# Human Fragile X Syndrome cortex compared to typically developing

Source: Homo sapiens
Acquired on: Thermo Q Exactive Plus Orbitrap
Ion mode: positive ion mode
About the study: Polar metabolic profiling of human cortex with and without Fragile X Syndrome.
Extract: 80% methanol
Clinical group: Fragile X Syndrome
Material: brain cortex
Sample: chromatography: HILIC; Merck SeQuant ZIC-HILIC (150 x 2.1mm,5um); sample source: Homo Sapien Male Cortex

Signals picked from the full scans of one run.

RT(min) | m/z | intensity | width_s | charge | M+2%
7.09 | 134.081 | 4.0e5 | 16 | - | -
7.09 | 224.059 | 3.1e5 | 20 | - | -
7.09 | 161.092 | 2.7e5 | 19 | - | -
7.09 | 215.064 | 1.9e5 | 14 | - | -
7.09 | 345.224 | 9.2e4 | 13 | - | -
7.09 | 274.076 | 8.4e4 | 16 | - | -
7.09 | 114.055 | 6.6e4 | 10 | - | -
7.12 | 119.086 | 5.4e5 | 7 | - | -
7.12 | 284.135 | 3.4e5 | 27 | - | -
7.12 | 199.069 | 3.2e5 | 26 | - | -
7.12 | 200.103 | 2.6e5 | 26 | - | -
7.12 | 201.123 | 2.1e5 | 17 | - | -
7.12 | 261.090 | 1.4e5 | 25 | - | -
7.12 | 143.081 | 1.3e5 | 17 | - | -
7.12 | 115.050 | 1.2e5 | 14 | - | -
7.12 | 323.039 | 1.0e5 | 10 | - | -
7.14 | 177.087 | 5.4e5 | 33 | - | -
7.14 | 201.087 | 2.9e5 | 32 | - | -
7.14 | 212.212 | 2.3e5 | 97 | - | -
7.14 | 307.065 | 2.2e5 | 17 | - | -
7.14 | 162.126 | 1.8e5 | 25 | - | -
7.14 | 171.100 | 9.6e4 | 41 | - | -
7.14 | 239.102 | 8.2e4 | 27 | - | -
7.14 | 279.031 | 6.7e4 | 12 | - | -
7.17 | 162.133 | 2.7e5 | 10 | - | -
7.17 | 285.083 | 1.4e5 | 17 | - | -
7.17 | 347.228 | 1.1e5 | 49 | - | -
7.17 | 260.053 | 1.1e5 | 26 | - | -
7.19 | 102.092 | 5.6e5 | 22 | - | -
7.19 | 153.041 | 3.5e5 | 14 | - | -
7.19 | 407.110 | 3.0e5 | 16 | - | -
7.19 | 243.185 | 2.0e5 | 13 | - | -
7.19 | 128.954 | 1.6e5 | 17 | - | -
7.19 | 286.080 | 9.1e4 | 22 | - | -
7.19 | 286.958 | 6.7e4 | 42 | - | -
7.21 | 136.062 | 3.1e5 | 23 | - | -
7.21 | 103.039 | 2.6e5 | 17 | - | -
7.21 | 596.216 | 2.1e5 | 19 | - | -
7.21 | 747.966 | 1.1e5 | 12 | - | -
7.21 | 188.130 | 7.4e4 | 19 | - | -
